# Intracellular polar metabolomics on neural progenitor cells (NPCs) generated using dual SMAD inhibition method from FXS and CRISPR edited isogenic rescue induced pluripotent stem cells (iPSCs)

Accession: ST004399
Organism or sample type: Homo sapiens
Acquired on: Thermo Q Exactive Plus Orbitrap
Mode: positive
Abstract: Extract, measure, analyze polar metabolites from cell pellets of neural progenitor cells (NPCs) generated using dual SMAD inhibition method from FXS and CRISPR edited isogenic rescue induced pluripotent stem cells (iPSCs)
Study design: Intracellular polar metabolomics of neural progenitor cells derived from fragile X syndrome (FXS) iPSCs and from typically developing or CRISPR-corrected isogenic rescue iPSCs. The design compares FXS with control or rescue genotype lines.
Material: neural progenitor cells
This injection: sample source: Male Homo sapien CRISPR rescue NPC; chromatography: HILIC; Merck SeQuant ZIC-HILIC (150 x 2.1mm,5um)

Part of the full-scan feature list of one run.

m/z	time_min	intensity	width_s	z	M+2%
615.712	2.16	3.0e6	17	3	-
423.274	2.16	2.5e6	11	2	-
528.663	2.16	1.1e6	17	-	-
872.539	2.16	9.3e5	13	1	-
84.495	2.16	9.1e5	7	-	-
82.105	2.16	9.1e5	6	-	-
72.321	2.16	8.1e5	7	-	-
557.011	2.19	8.8e6	17	3	-
527.660	2.19	8.1e6	17	3	-
736.431	2.19	7.6e6	13	1	-
586.362	2.19	5.8e6	17	3	-
399.246	2.19	5.6e6	13	2	-
696.436	2.19	4.4e6	10	1	9
377.232	2.19	2.1e6	11	2	-
483.634	2.19	1.8e6	16	3	-
630.722	2.19	1.7e6	16	3	-
390.732	2.19	1.6e6	11	2	-
645.063	2.19	1.1e6	20	3	-
659.738	2.19	8.7e5	10	3	-
507.310	2.19	8.5e5	7	-	-
84.551	2.19	7.9e5	7	-	-
936.563	2.19	7.7e5	14	1	-
716.434	2.21	3.6e7	16	2	-
760.460	2.21	2.4e7	16	2	-
782.473	2.21	1.9e7	14	2	-
804.486	2.21	1.3e7	14	2	-
826.499	2.21	9.2e6	13	2	-
571.686	2.21	7.5e6	17	3	-
692.405	2.21	6.2e6	13	1	-
512.985	2.21	5.8e6	16	3	-
848.512	2.21	5.7e6	13	2	-
601.037	2.21	4.5e6	16	3	-
648.379	2.21	3.6e6	13	1	-
652.411	2.21	3.4e6	11	1	-
608.385	2.21	2.3e6	10	1	-
629.886	2.21	2.2e6	16	2	-
892.538	2.21	2.0e6	13	2	-
77.157	2.21	1.9e6	14	-	-
79.603	2.21	1.8e6	16	-	-
498.978	2.21	1.4e6	21	-	-
79.659	2.21	1.3e6	13	-	-
914.549	2.21	1.3e6	16	2	-
84.495	2.21	1.2e6	10	-	-
496.339	2.21	1.2e6	11	1	-
619.867	2.21	9.8e5	13	-	-
536.660	2.21	9.2e5	11	3	-
86.941	2.21	9.0e5	6	-	-
521.985	2.21	8.8e5	17	3	-
694.421	2.23	3.8e7	16	2	-
672.408	2.23	3.7e7	16	2	-
738.447	2.23	3.0e7	16	2	-
870.524	2.23	3.6e6	14	2	-
498.309	2.23	3.4e6	19	3	-
604.353	2.23	2.3e6	11	1	-
74.712	2.23	2.0e6	14	-	-
72.266	2.23	1.8e6	14	-	-
82.049	2.23	1.5e6	13	-	-
74.767	2.23	1.3e6	14	-	-
77.213	2.23	1.2e6	13	-	-
564.359	2.23	1.2e6	11	1	-
72.321	2.23	1.1e6	11	-	-
82.105	2.23	1.1e6	10	-	-
520.332	2.23	1.0e6	13	-	-
718.439	2.23	9.9e5	16	-	-
663.894	2.23	9.0e5	19	2	-
253.164	2.23	7.8e5	9	-	-
650.395	2.26	3.4e7	16	2	-
542.336	2.26	7.8e6	19	3	-
528.329	2.26	2.6e6	19	-	-
560.327	2.26	1.2e6	13	1	-
597.855	2.26	1.1e6	13	2	-
476.306	2.26	9.5e5	13	-	-
602.040	2.26	9.5e5	19	-	-
645.732	2.26	8.4e5	16	-	-
628.382	2.28	3.2e7	16	2	-
606.369	2.28	2.7e7	14	2	-
584.356	2.28	2.0e7	16	2	-
562.343	2.28	1.4e7	16	2	-
209.138	2.28	1.1e7	9	1	-
540.330	2.28	8.9e6	14	2	-
717.938	2.28	3.5e6	16	-	-
226.164	2.28	1.4e6	7	-	-
575.842	2.28	1.0e6	14	2	-
432.280	2.28	9.5e5	86	-	-
518.316	2.31	4.9e6	14	2	-
496.303	2.31	2.3e6	13	2	-
641.881	2.31	8.2e5	14	2	-
474.290	2.33	1.1e6	14	2	-
768.468	2.33	7.8e5	10	-	-
165.112	2.35	3.2e6	9	1	-
302.196	2.42	1.0e6	7	-	-
86.097	2.50	2.7e6	100	-	-
195.123	2.50	1.2e6	21	1	-
520.508	2.50	8.9e5	37	1	-
114.091	2.54	1.5e7	11	1	-
206.138	2.85	7.8e5	17	-	-
344.227	2.90	1.3e6	95	1	-
388.253	2.90	1.1e6	82	-	-
283.175	2.90	1.0e6	102	-	-
298.096	2.97	1.8e6	22	1	5
